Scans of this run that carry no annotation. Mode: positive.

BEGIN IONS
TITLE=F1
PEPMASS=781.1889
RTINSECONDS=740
236.148 28
266.994 18
286.004 21
299.060 16
300.058 18
301.061 16
341.007 18
346.165 30
355.069 21
356.073 37
372.107 16
375.094 18
447.128 26
482.388 29
496.382 18
500.391 54
501.396 19
506.112 17
514.372 52
516.388 19
517.393 18
762.622 48
763.633 18
777.693 23
778.616 95
779.532 32
779.621 61
781.188 100
END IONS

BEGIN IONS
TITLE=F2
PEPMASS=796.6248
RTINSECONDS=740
104.106 16
143.089 13
227.199 100
228.202 25
252.143 32
277.107 14
342.117 12
464.347 13
498.366 15
515.383 13
516.392 45
517.384 12
517.421 19
518.271 16
530.364 28
531.401 15
532.382 12
533.240 16
777.532 15
778.613 48
779.621 13
780.618 16
792.576 22
793.560 26
793.666 17
794.538 23
794.613 52
796.614 79
END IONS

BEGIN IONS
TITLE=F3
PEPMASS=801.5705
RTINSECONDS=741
121.108 3
227.213 3
252.145 5
261.177 3
311.116 3
326.313 5
359.031 3
392.163 4
435.289 3
499.338 3
516.432 4
518.372 4
522.370 3
532.388 3
593.249 4
745.498 3
746.485 3
779.628 3
782.339 3
797.510 5
797.607 5
798.158 3
798.547 3
798.634 8
799.466 4
799.549 6
799.628 5
801.566 100
END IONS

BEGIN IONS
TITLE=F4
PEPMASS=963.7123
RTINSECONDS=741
299.058 4
301.063 3
317.212 4
319.224 18
320.225 3
341.019 4
355.064 3
413.326 5
414.332 4
415.327 4
430.090 3
435.309 9
436.311 8
551.391 29
552.394 8
613.438 3
615.454 5
616.465 4
683.370 4
731.542 16
732.542 7
847.625 10
848.620 10
849.624 6
959.620 4
961.552 3
961.702 6
963.713 100
END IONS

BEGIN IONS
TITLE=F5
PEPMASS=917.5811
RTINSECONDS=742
130.159 11
351.106 16
503.246 11
504.251 16
552.272 21
565.237 10
577.267 16
579.263 56
580.259 16
581.257 10
606.242 14
607.249 26
634.267 11
639.282 34
640.280 18
641.285 17
742.454 14
854.570 12
855.584 10
858.604 11
885.542 17
886.567 11
913.586 19
914.590 44
915.191 16
915.603 41
915.756 11
917.582 100
END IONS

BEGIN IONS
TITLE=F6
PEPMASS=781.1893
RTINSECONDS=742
223.063 10
227.201 12
236.150 7
287.007 7
346.169 8
355.070 16
356.072 12
359.028 7
371.111 18
373.097 16
374.095 9
445.113 9
446.119 8
447.116 13
482.380 9
498.381 9
500.391 30
514.376 19
762.620 15
763.620 8
764.631 8
777.564 9
777.687 7
778.620 45
779.521 10
779.537 12
779.608 22
781.187 100
END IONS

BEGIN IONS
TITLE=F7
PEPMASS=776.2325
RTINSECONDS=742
146.115 15
149.045 34
223.062 41
236.147 15
268.976 14
281.050 37
285.010 36
286.008 21
297.082 37
299.061 40
341.015 25
355.071 48
356.069 18
357.065 18
359.028 44
371.099 100
372.103 38
420.344 16
429.087 27
445.120 54
446.125 23
500.391 25
503.104 20
514.376 18
762.626 17
773.503 17
773.597 14
774.608 23
END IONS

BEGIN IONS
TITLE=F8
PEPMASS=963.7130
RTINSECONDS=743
149.136 3
279.230 4
299.051 2
317.207 3
319.223 23
413.325 8
414.327 3
433.287 3
435.307 14
436.315 3
549.377 4
551.392 30
552.393 12
553.396 2
613.443 2
615.458 2
729.532 4
731.544 13
732.546 6
733.552 3
845.610 8
846.617 4
847.623 15
848.628 10
849.635 4
850.637 3
961.693 24
963.709 100
END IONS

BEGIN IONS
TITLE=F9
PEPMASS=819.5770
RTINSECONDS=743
122.097 12
146.117 23
240.173 8
278.247 8
313.325 7
337.285 10
347.050 8
365.117 8
380.313 8
421.205 7
476.264 16
519.277 11
521.324 9
538.260 23
539.268 32
540.265 23
543.294 7
647.386 9
661.613 8
756.531 7
760.511 8
760.567 10
795.362 7
815.581 11
816.558 19
816.621 23
817.566 47
819.575 100
END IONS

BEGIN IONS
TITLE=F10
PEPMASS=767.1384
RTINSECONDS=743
215.133 7
225.042 8
231.157 7
236.152 9
373.107 9
437.306 7
494.358 8
500.399 17
501.395 13
502.410 19
503.417 8
507.089 7
512.382 7
514.372 8
530.361 8
531.381 7
537.969 7
705.536 9
750.623 16
751.615 9
763.524 12
763.654 25
764.183 8
764.498 8
764.660 25
765.208 7
765.491 10
767.133 100
END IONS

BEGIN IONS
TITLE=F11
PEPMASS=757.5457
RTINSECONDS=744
116.070 2
130.089 2
150.099 3
227.198 2
228.203 3
236.150 2
236.179 2
281.048 2
283.259 2
306.258 2
376.357 2
400.937 2
400.984 3
406.327 3
475.382 2
480.370 2
498.377 2
515.373 2
517.403 3
571.540 3
727.158 3
736.604 10
737.604 3
753.605 4
753.679 2
754.617 10
755.616 6
757.542 100
END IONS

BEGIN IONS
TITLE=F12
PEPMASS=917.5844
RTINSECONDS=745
351.108 9
394.346 9
395.323 8
470.329 10
547.234 8
552.271 21
561.252 9
565.244 23
576.270 13
579.265 26
580.264 10
581.258 9
607.260 24
631.310 11
635.289 17
636.292 19
639.281 22
640.285 23
641.301 9
799.546 8
857.615 9
858.560 10
885.558 11
913.594 14
914.590 54
914.738 11
915.609 43
917.582 100
END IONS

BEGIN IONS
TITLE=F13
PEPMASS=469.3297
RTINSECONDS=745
163.169 8
179.148 9
312.224 9
413.337 6
436.402 7
440.422 10
453.429 12
454.422 10
467.374 27
467.477 11
469.328 100
END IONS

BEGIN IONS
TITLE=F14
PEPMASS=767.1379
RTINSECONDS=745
145.102 18
147.088 17
148.919 17
189.910 18
236.150 57
249.160 17
252.142 31
305.152 17
406.331 20
407.319 22
409.354 18
415.325 18
484.393 31
490.372 29
492.247 17
500.389 52
501.400 33
502.412 51
503.410 24
530.385 22
706.564 16
750.621 32
751.623 19
763.649 57
764.562 37
764.657 45
765.505 42
767.135 100
END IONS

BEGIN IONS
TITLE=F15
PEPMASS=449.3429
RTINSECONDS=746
149.025 35
150.024 8
150.058 13
157.066 12
159.078 9
161.060 10
167.031 8
171.083 8
179.089 6
181.066 7
187.075 36
188.037 8
193.102 13
197.097 8
199.075 9
209.098 8
211.073 9
211.112 6
213.100 9
221.096 6
224.084 11
225.091 17
238.098 6
239.107 13
241.125 6
253.125 10
447.255 6
449.342 100
END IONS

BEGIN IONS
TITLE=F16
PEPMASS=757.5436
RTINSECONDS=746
198.095 4
218.124 4
227.199 4
252.143 4
258.197 5
299.054 4
406.337 9
415.039 4
429.084 5
456.362 5
472.349 4
474.381 6
489.365 4
498.378 11
499.386 6
517.380 4
571.547 6
602.587 4
736.599 8
737.608 6
738.619 6
753.606 9
754.510 9
754.617 15
754.635 21
755.533 6
755.625 12
757.546 100
END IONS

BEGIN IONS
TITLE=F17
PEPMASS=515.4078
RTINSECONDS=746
120.974 3
193.120 65
194.123 14
195.128 3
211.128 4
227.207 4
237.109 62
238.114 10
281.049 5
299.057 4
312.257 3
313.250 5
410.363 4
471.412 4
496.477 5
503.131 3
512.510 8
513.406 10
515.408 100
END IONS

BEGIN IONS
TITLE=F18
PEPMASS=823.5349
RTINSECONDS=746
146.118 4
165.123 3
223.144 3
349.120 4
359.034 3
420.205 5
476.269 2
477.331 3
503.102 3
519.292 21
520.297 12
545.313 16
591.401 4
641.508 3
656.422 5
662.490 2
716.435 4
733.555 3
760.539 4
789.766 3
819.583 10
819.650 5
820.582 12
820.776 4
821.573 18
821.706 6
821.808 3
823.535 100
END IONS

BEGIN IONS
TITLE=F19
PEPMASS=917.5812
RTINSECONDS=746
372.175 9
469.329 19
503.245 10
519.240 11
520.235 11
552.280 13
565.248 17
566.242 13
576.277 11
579.257 44
580.273 14
606.241 15
607.250 21
609.264 11
635.291 11
637.295 13
639.278 34
640.285 10
789.985 15
799.545 13
854.576 10
857.616 10
885.563 9
886.554 15
913.584 11
914.594 55
915.603 49
917.581 100
END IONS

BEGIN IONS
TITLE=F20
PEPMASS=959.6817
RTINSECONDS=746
149.046 15
193.119 14
277.211 16
299.063 29
317.209 22
318.214 14
319.226 13
355.072 19
411.311 14
413.330 16
429.090 32
433.298 27
435.303 16
503.100 21
515.404 23
549.377 41
550.377 18
551.391 27
552.395 14
729.536 20
843.595 24
845.607 26
845.684 24
847.628 19
955.619 14
956.628 13
957.636 12
959.682 100
END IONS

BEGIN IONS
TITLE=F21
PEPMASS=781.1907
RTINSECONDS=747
149.046 3
223.065 7
267.000 4
281.051 6
283.048 3
285.011 5
287.009 3
299.063 6
300.062 4
301.059 4
341.020 3
355.072 8
356.069 7
357.069 9
359.028 4
360.031 4
361.025 5
371.102 8
372.102 6
373.100 7
445.122 4
446.121 3
447.119 3
504.104 4
505.107 3
778.615 3
779.617 3
781.189 100
END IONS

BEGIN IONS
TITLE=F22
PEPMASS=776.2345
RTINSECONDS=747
149.045 11
223.064 42
225.045 14
266.999 26
281.051 29
282.053 11
285.011 39
297.083 25
299.062 49
341.021 29
355.071 77
356.073 19
357.069 21
359.030 30
360.027 11
371.102 100
372.101 33
373.099 30
389.113 11
429.089 17
430.091 11
445.122 55
446.121 23
447.119 15
503.108 26
504.108 14
519.141 11
776.232 13
END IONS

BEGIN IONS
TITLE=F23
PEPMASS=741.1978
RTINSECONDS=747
147.066 17
149.046 31
167.055 13
207.033 9
221.084 24
225.042 23
239.096 27
281.052 69
282.051 18
283.048 9
285.009 11
299.063 100
300.063 25
301.060 16
326.966 11
341.019 22
344.977 10
355.071 28
359.028 29
360.029 9
415.038 14
429.090 53
430.091 21
431.090 17
503.109 80
504.108 36
505.107 25
506.106 8
END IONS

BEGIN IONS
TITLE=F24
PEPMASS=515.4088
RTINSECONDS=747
147.067 3
149.044 3
193.120 59
194.124 5
237.110 47
238.113 14
281.050 4
299.062 5
415.038 5
512.517 3
515.408 100
END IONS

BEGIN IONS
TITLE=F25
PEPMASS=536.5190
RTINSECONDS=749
97.103 4
109.106 4
145.112 4
163.153 4
168.088 4
225.052 6
245.189 4
253.847 4
254.281 6
258.142 4
281.292 4
282.280 8
301.061 4
310.308 6
355.069 5
356.063 6
371.100 4
372.098 4
443.370 6
446.977 4
449.339 4
470.462 4
471.801 4
498.888 4
533.471 4
533.507 6
534.502 27
536.517 100
END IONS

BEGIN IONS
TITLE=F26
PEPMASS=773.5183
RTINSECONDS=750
147.065 9
149.046 12
167.055 9
207.032 9
223.064 46
225.043 17
266.999 12
281.051 25
285.009 27
297.084 21
299.063 49
300.062 10
341.016 26
355.071 73
356.069 22
359.028 38
371.102 100
372.102 28
373.099 12
429.088 21
445.121 54
446.120 28
447.112 9
503.111 20
519.137 10
519.298 11
741.195 13
773.516 57
END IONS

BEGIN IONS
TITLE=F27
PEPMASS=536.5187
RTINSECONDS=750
135.118 4
142.073 4
146.117 4
147.114 5
158.110 5
160.115 3
173.117 3
181.102 5
183.116 4
189.162 4
199.143 3
211.146 7
225.041 3
237.166 3
254.247 3
282.281 6
289.796 3
298.172 3
299.053 4
299.303 3
300.067 4
354.321 4
401.277 4
508.236 3
534.379 5
534.430 4
534.502 22
536.518 100
END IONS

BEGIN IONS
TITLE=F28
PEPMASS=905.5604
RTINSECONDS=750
151.074 9
174.077 11
285.109 18
303.122 10
309.126 8
331.117 12
349.127 28
350.142 16
351.146 11
387.172 9
388.186 10
406.182 12
563.253 8
591.264 9
592.265 8
607.242 11
608.259 11
609.264 13
624.286 11
789.499 8
842.569 12
843.578 13
845.538 19
901.587 13
902.594 86
903.598 61
903.678 30
905.563 100
END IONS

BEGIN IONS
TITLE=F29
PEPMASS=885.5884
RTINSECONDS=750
137.099 9
171.121 7
176.057 9
348.181 10
349.237 9
356.150 7
361.022 9
392.178 13
450.288 9
547.271 33
548.276 21
549.249 42
550.255 20
577.251 7
591.260 26
592.267 13
606.282 29
607.294 75
608.288 38
608.961 9
609.268 39
610.270 40
611.269 12
869.578 10
881.577 12
882.529 10
883.603 13
885.589 100
END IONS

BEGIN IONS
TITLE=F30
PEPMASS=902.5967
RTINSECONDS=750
126.056 10
174.078 11
275.124 10
303.119 23
331.114 18
342.171 10
349.127 25
350.141 12
367.136 10
388.181 12
406.189 20
591.263 10
607.256 10
608.258 11
609.236 10
621.289 8
623.306 9
625.266 15
730.460 17
733.419 15
785.539 8
842.568 12
843.577 15
845.539 16
886.549 14
899.611 17
900.581 25
902.596 100
END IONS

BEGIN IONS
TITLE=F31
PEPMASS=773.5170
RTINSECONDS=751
149.046 12
207.031 13
223.064 16
225.043 15
267.000 16
281.051 31
285.011 16
297.079 11
299.063 42
300.061 11
341.021 18
355.071 36
356.070 14
357.069 11
359.031 20
360.025 14
361.026 10
371.100 60
372.102 13
373.101 10
420.352 18
445.123 37
491.254 11
495.291 15
514.380 19
519.290 25
771.607 19
773.516 100
END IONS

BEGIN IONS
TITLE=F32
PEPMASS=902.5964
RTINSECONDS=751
285.115 10
303.126 7
321.133 6
349.131 26
350.142 14
358.171 5
360.191 7
377.195 5
388.183 7
406.181 7
423.205 10
539.280 6
591.259 7
592.263 6
593.262 6
623.289 7
624.259 6
624.287 7
729.449 6
730.456 15
787.501 5
787.541 8
842.571 12
846.543 7
899.601 14
899.701 7
900.592 22
902.594 100
END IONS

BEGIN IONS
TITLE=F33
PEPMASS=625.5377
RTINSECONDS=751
144.083 12
146.117 7
151.117 7
156.138 6
165.134 6
169.157 7
197.128 5
222.214 7
250.187 7
265.282 6
283.159 8
311.312 7
604.596 7
623.387 9
623.578 5
625.537 100
END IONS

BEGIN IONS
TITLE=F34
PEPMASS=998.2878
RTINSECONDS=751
149.045 20
167.055 15
221.084 13
223.064 25
225.044 31
281.048 32
285.009 40
287.003 13
299.061 51
300.065 16
341.016 23
342.016 17
355.071 100
356.071 57
357.073 31
359.028 57
361.024 18
371.102 62
372.105 32
429.090 24
431.088 15
445.119 29
446.118 31
447.123 16
504.109 14
519.146 16
963.251 13
998.283 34
END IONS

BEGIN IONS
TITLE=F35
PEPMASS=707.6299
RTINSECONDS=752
128.030 8
144.101 11
162.114 10
200.126 7
236.150 75
237.151 10
263.141 6
320.299 6
324.130 7
366.298 19
425.368 7
438.282 9
454.352 20
456.371 12
458.385 21
460.403 7
472.365 57
473.363 19
473.402 7
474.379 100
475.380 21
476.382 6
595.386 7
704.509 6
705.488 12
705.528 8
705.609 9
707.628 47
END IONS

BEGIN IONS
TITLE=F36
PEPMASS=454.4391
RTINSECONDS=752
146.092 5
157.083 6
168.100 4
201.090 7
244.209 7
415.998 6
438.426 9
451.211 5
452.378 15
452.427 8
454.441 100
END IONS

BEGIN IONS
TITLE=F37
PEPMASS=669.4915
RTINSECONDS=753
144.100 2
163.121 2
236.149 5
243.094 3
287.093 2
324.263 2
352.286 3
380.309 3
381.324 3
396.231 3
411.355 2
430.353 2
431.356 4
432.335 2
432.373 4
444.366 3
446.382 7
447.395 5
460.400 8
650.538 3
665.487 3
666.477 2
666.538 4
666.580 6
667.370 3
667.454 3
667.596 8
669.491 100
END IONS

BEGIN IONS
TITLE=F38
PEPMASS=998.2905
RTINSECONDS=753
118.125 12
223.064 18
266.998 21
281.049 22
283.051 10
285.009 18
299.062 46
300.061 12
341.017 21
355.071 100
356.071 32
357.067 34
358.069 9
359.027 32
371.100 54
372.106 12
373.101 23
429.089 34
431.085 15
445.119 31
446.120 19
447.119 13
519.136 16
520.137 11
963.245 10
965.248 11
996.660 12
998.286 40
END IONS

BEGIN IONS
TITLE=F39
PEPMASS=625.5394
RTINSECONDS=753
131.116 8
133.064 8
162.091 8
191.104 11
197.122 6
265.262 9
283.283 8
284.258 9
293.313 9
311.290 6
313.163 6
381.217 9
443.340 5
604.603 13
622.616 12
623.470 15
623.520 6
623.556 10
625.537 100
END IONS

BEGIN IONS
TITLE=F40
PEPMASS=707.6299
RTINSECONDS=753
116.069 9
144.106 8
156.175 8
218.140 10
236.148 60
352.281 8
366.297 16
367.306 9
425.371 7
454.350 15
455.350 7
456.366 22
458.380 30
459.385 11
460.395 10
472.363 63
473.365 16
474.378 100
475.381 21
476.385 7
482.283 10
488.431 7
554.409 7
594.406 7
704.505 7
705.507 14
705.601 13
707.632 59
END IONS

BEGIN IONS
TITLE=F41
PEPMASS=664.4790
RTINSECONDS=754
113.073 8
121.101 7
149.124 7
161.095 9
216.138 8
217.127 7
218.150 10
227.205 12
233.144 7
234.147 7
252.018 7
278.134 25
324.144 9
334.204 11
335.206 10
352.284 7
380.201 10
387.116 10
390.256 8
430.359 15
437.284 7
440.230 12
510.333 14
552.354 12
553.345 9
661.462 12
662.498 13
664.477 100
END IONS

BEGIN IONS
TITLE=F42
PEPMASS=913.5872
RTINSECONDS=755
146.116 8
272.177 6
311.108 6
311.740 5
433.230 6
469.323 6
552.273 7
565.241 13
575.271 13
579.259 19
580.263 16
581.271 8
607.252 7
608.265 13
631.340 10
634.281 9
635.291 23
636.280 7
639.279 11
640.308 6
659.348 6
799.549 7
855.593 6
858.554 6
910.707 9
911.594 9
911.721 6
913.585 100
END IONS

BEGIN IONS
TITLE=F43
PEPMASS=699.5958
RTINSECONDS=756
144.101 9
161.133 6
236.149 33
237.152 12
354.377 5
357.295 5
412.388 5
439.295 5
442.351 10
444.374 7
446.355 6
456.366 10
457.380 5
458.381 14
459.392 8
460.365 27
461.375 11
462.373 6
474.378 49
475.382 19
607.269 5
667.495 6
695.614 17
696.615 9
696.952 5
697.544 5
697.618 25
699.598 100
END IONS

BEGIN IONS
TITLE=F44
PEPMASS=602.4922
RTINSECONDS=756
147.113 3
157.101 3
159.116 7
161.135 5
164.114 4
173.135 5
177.139 4
221.132 4
239.153 6
244.188 5
454.441 9
496.491 3
586.455 5
599.422 5
599.483 13
599.559 6
600.341 5
600.416 9
600.480 37
600.552 23
602.490 100
END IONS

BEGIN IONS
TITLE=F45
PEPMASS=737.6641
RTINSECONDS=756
104.106 13
137.065 11
146.118 10
236.149 46
237.154 11
337.326 14
342.310 11
344.983 15
380.315 72
381.319 24
383.335 16
391.260 16
398.329 11
439.388 26
472.354 14
474.390 15
482.382 11
488.395 26
500.396 34
501.391 27
502.435 11
535.269 12
733.661 17
734.515 21
734.600 19
735.499 26
735.661 68
737.661 100
END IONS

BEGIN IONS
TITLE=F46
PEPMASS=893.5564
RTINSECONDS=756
123.118 7
146.112 8
235.163 8
244.166 14
313.276 9
339.343 7
389.258 8
429.370 11
430.384 7
539.241 100
540.246 39
541.246 11
549.487 7
551.256 8
555.237 6
563.232 10
564.382 9
570.277 9
571.276 8
609.251 8
610.266 7
615.263 6
765.645 11
795.534 8
889.566 8
890.574 9
891.683 14
893.559 66
END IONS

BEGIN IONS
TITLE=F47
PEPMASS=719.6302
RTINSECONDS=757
116.070 15
122.098 6
123.117 4
144.100 4
222.131 6
236.148 41
265.257 7
350.267 8
378.301 44
379.301 9
380.314 25
381.314 6
398.324 4
437.373 7
438.375 4
454.358 6
458.347 7
458.387 5
460.363 10
470.384 8
472.361 21
486.383 9
488.394 41
535.276 4
716.624 4
717.392 5
717.622 9
719.628 100
END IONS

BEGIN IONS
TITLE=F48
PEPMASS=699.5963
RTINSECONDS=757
125.131 9
144.100 21
162.112 11
200.127 11
232.138 10
236.149 84
237.153 21
244.112 9
340.306 9
371.120 9
442.356 33
443.361 11
456.366 22
457.371 11
458.005 9
458.379 22
460.363 42
460.406 10
461.364 30
474.378 87
475.384 41
488.399 17
695.620 19
696.609 50
697.453 10
697.520 16
697.614 30
699.597 100
END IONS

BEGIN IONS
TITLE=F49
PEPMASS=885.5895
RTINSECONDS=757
146.117 8
339.297 7
349.128 10
406.335 10
500.389 7
531.236 8
533.266 10
547.271 37
548.280 13
549.247 24
550.246 13
551.259 8
558.229 7
591.260 11
592.276 13
593.273 16
606.285 45
607.293 75
608.292 54
609.273 36
610.272 29
612.279 7
764.560 9
882.525 17
882.734 9
883.512 11
883.655 13
885.586 100
END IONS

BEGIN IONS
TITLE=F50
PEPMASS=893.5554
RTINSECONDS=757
146.117 9
311.258 6
331.277 6
401.288 6
461.230 7
539.243 100
540.241 56
541.237 8
542.238 9
549.486 12
561.290 9
570.258 14
571.265 12
582.412 6
593.258 6
610.268 12
615.251 9
649.430 6
711.522 9
738.627 6
764.624 12
833.632 8
889.594 14
890.588 7
890.672 11
890.753 8
891.659 6
893.561 68
END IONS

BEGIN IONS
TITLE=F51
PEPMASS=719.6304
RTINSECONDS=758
116.070 31
144.102 9
175.137 7
236.149 31
351.275 6
352.284 6
378.300 55
379.302 14
380.315 41
381.322 10
437.371 9
439.388 18
454.346 9
456.364 6
460.364 8
468.366 6
470.385 13
472.363 41
474.380 7
486.382 9
488.392 39
500.387 11
502.405 13
538.525 6
563.504 6
716.499 10
717.622 6
719.628 100
END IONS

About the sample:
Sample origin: Cyanobacteria
Instrument: maXis
Preparation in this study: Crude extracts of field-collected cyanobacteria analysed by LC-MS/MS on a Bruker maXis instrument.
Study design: A crude extract library of field-collected marine cyanobacteria from Panama and the Red Sea, profiled by LC-MS/MS for natural product discovery. Each run is a different field collection, with no designed comparison between groups.
Material: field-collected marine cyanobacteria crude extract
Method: maXis LC-MS/MS
Project: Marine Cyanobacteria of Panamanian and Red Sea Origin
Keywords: cyanobacteria
